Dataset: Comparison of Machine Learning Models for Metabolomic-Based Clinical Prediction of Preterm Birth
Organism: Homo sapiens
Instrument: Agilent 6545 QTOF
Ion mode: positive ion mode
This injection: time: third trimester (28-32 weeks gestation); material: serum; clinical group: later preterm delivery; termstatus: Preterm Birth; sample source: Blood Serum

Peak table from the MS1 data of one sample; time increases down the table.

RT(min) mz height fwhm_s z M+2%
1.94 90.091 4.2e2 12 - -
1.94 91.006 3.5e2 3 - -
1.95 262.128 2.9e2 3 - -
1.96 189.013 8.5e2 4 - -
1.96 199.976 2.5e2 4 - -
1.98 183.063 5.5e2 5 - -
1.98 201.073 3.9e2 6 - -
1.98 178.010 3.3e2 11 - -
1.98 130.007 3.1e2 3 - -
2.00 199.058 1.1e3 6 - -
2.00 88.952 2.7e2 2 - -
2.00 184.003 2.7e2 4 - -
2.01 316.135 5.9e2 5 - -
2.01 69.495 4.0e2 14 - -
2.01 276.143 3.2e2 2 - -
2.01 116.976 2.5e2 2 - -
2.02 215.089 3.5e2 10 - -
2.03 144.048 8.6e2 4 - -
2.03 198.989 3.7e2 7 - -
2.03 261.984 2.7e2 3 - -
2.05 189.102 9.1e2 7 - -
2.05 88.953 3.6e2 3 - -
2.05 115.961 3.0e2 5 - -
2.05 152.068 6.6e2 5 - -
2.05 173.078 3.1e2 8 - -
2.05 140.951 2.9e2 6 - -
2.06 130.086 4.8e2 5 - -
2.06 244.994 3.1e2 6 - -
2.07 167.056 5.0e2 6 - -
2.08 163.017 3.1e2 3 - -
2.08 189.043 1.2e3 4 - -
2.09 187.094 1.3e3 5 - -
2.09 67.996 3.5e2 14 - -
2.10 144.992 3.0e2 3 - -
2.12 116.976 2.7e2 2 - -
2.13 227.052 5.2e2 5 - -
2.14 191.972 2.8e2 4 - -
2.14 191.079 1.2e3 4 - -
2.14 163.034 4.0e2 4 - -
2.14 130.007 3.3e2 12 - -
2.14 115.961 2.8e2 5 - -
2.15 166.047 3.1e2 7 - -
2.16 139.963 4.2e2 21 - -
2.16 132.053 4.7e2 4 - -
2.16 88.953 3.0e2 4 - -
2.18 101.060 3.9e2 5 - -
2.18 140.951 3.1e2 6 - -
2.19 99.044 6.1e2 4 - -
2.19 123.092 3.8e2 5 - -
2.19 112.955 3.6e2 19 - -
2.20 104.008 8.4e2 128 - -
2.20 139.036 6.8e2 6 - -
2.21 204.123 5.5e2 5 - -
2.21 124.028 3.6e2 4 - -
2.21 178.010 3.0e2 2 - -
2.22 155.001 1.3e3 5 - -
2.22 263.075 5.2e2 5 - -
2.22 98.518 5.1e2 4 - -
2.22 112.991 4.2e2 12 - -
2.22 247.128 3.9e2 5 - -
2.23 157.047 1.2e3 5 - -
2.23 959.960 2.7e2 4 - -
2.24 171.063 9.6e2 11 - -
2.24 144.991 2.6e2 3 - -
2.25 194.117 3.1e2 5 - -
2.25 184.003 3.5e2 17 - -
2.26 194.935 2.8e2 3 - -
2.27 87.925 3.4e2 9 - -
2.27 178.010 2.3e2 3 - -
2.28 91.007 4.0e2 7 - -
2.28 99.986 2.4e2 3 - -
2.32 67.996 4.3e2 7 - -
2.33 138.091 1.4e3 8 - -
2.33 173.030 3.5e2 6 - -
2.33 275.109 2.5e2 2 - -
2.34 149.021 3.7e2 4 - -
2.34 142.961 3.3e2 5 - -
2.34 155.069 3.1e2 2 - -
2.35 88.953 3.4e2 3 - -
2.35 116.976 2.7e2 3 - -
2.35 323.156 2.3e2 2 - -
2.36 164.032 7.2e2 5 - -
2.36 112.956 3.2e2 5 - -
2.37 123.092 3.0e2 6 - -
2.38 69.495 3.8e2 14 - -
2.38 181.986 2.8e2 4 - -
2.38 194.935 2.6e2 6 - -
2.39 224.089 2.8e2 4 - -
2.39 126.990 2.7e2 4 - -
2.40 202.144 7.8e2 5 - -
2.40 243.083 7.4e2 5 - -
2.40 136.075 4.1e2 6 - -
2.40 227.186 6.8e2 6 - -
2.40 143.034 3.5e2 4 - -
2.41 943.988 5.0e2 102 - -
2.42 130.086 1.4e3 4 - -
2.42 959.961 2.6e2 5 - -
2.42 209.092 9.4e2 5 - -
2.42 130.008 3.5e2 9 - -
2.42 215.089 3.2e2 4 - -
2.43 157.096 1.3e3 4 - -
2.43 111.092 9.0e2 5 - -
2.43 225.123 4.2e2 6 - -
2.43 91.007 3.3e2 4 - -
2.43 124.015 2.7e2 3 - -
2.44 152.068 5.8e2 6 - -
2.44 163.034 7.6e2 5 - -
2.45 234.133 1.1e3 8 - -
2.45 173.030 3.1e2 5 - -
2.45 195.082 8.8e2 14 - -
2.45 168.063 4.8e2 4 - -
2.45 201.074 4.8e2 4 - -
2.45 112.956 2.7e2 6 - -
2.46 106.004 6.0e2 130 - -
2.46 112.991 3.0e2 5 - -
2.47 87.924 2.8e2 8 - -
2.47 235.962 2.6e2 3 - -
2.48 169.048 1.2e3 5 - -
2.49 77.039 8.8e2 5 - -
2.49 323.157 6.0e2 8 - -
2.49 91.006 3.8e2 6 - -
2.50 210.050 1.3e3 6 - -
2.50 188.068 1.1e3 5 - -
2.50 175.107 5.2e2 5 - -
2.50 102.047 4.3e2 4 - -
2.50 189.072 2.8e2 3 - -
2.50 91.054 8.9e2 5 - -
2.51 250.038 6.2e2 5 - -
2.51 93.070 5.5e2 6 - -
2.51 214.918 4.6e2 145 - -
2.51 267.028 3.6e2 3 - -
2.51 181.986 3.2e2 5 - -
2.51 959.960 2.9e2 3 - -
2.51 142.961 2.9e2 3 - -
2.51 328.138 5.6e2 15 - -
2.51 185.078 5.5e2 26 - -
2.52 105.070 4.4e2 6 - -
2.53 167.068 2.9e2 2 - -
2.53 140.951 2.8e2 3 - -
2.54 161.019 6.8e2 9 - -
2.55 124.015 3.3e2 4 - -
2.55 229.067 4.6e2 10 - -
2.56 261.059 3.0e2 3 - -
2.56 112.955 2.7e2 2 - -
2.58 87.081 6.9e2 5 - -
2.58 222.127 3.9e2 3 - -
2.58 115.962 2.8e2 4 - -
2.58 92.536 1.3e3 4 - -
2.58 206.033 3.9e2 4 - -
2.59 118.047 7.3e2 4 - -
2.59 194.935 2.7e2 3 - -
2.60 199.058 9.4e2 5 - -
2.60 224.089 3.6e2 4 - -
2.60 87.925 3.5e2 8 - -
2.60 140.951 3.4e2 4 - -
2.60 959.961 2.7e2 6 - -
2.61 173.031 2.8e2 7 - -
2.61 142.961 2.5e2 3 - -
2.61 167.013 6.1e2 66 - -
2.61 112.955 2.6e2 3 - -
2.62 184.028 7.2e2 5 - -
2.62 116.976 2.8e2 2 - -
2.62 221.126 3.7e2 2 - -
2.63 90.028 5.8e2 6 - -
2.63 173.080 4.1e2 7 - -
2.64 147.031 1.3e3 253 - -
2.64 203.053 1.2e3 5 - -
2.64 169.047 3.7e2 4 - -
2.64 91.006 3.4e2 5 - -
2.65 158.118 5.1e2 5 - -
2.65 155.068 3.7e2 3 - -
2.65 186.956 8.3e2 110 - -
2.65 204.123 4.4e2 4 - -
2.67 285.177 5.1e2 4 - -
2.67 90.091 9.9e2 9 - -
2.67 125.071 6.1e2 4 - -
2.68 114.092 4.7e2 7 - -
2.69 116.976 2.8e2 3 - -
2.69 145.035 8.8e2 126 - -
2.71 187.094 4.1e2 5 - -
2.72 112.955 2.4e2 3 - -
2.73 217.104 3.9e2 4 - -
2.74 194.935 3.1e2 9 - -
2.74 173.030 2.9e2 4 - -
2.74 261.120 3.4e2 11 - -
2.74 186.074 3.4e2 4 - -
2.75 87.925 2.7e2 2 - -
2.76 120.531 5.1e2 4 - -
2.76 130.007 3.4e2 20 - -
2.76 67.996 2.8e2 6 - -
2.76 334.173 3.5e2 4 - -
2.77 205.045 1.0e3 4 - -
2.77 125.060 3.5e2 3 - -
2.78 194.117 4.9e2 23 - -
2.78 181.986 2.9e2 2 - -
2.78 122.097 2.7e2 2 - -
2.78 91.006 2.7e2 4 - -
2.79 211.094 2.5e2 2 - -
2.79 321.141 6.8e2 5 - -
2.79 137.019 3.0e2 5 - -
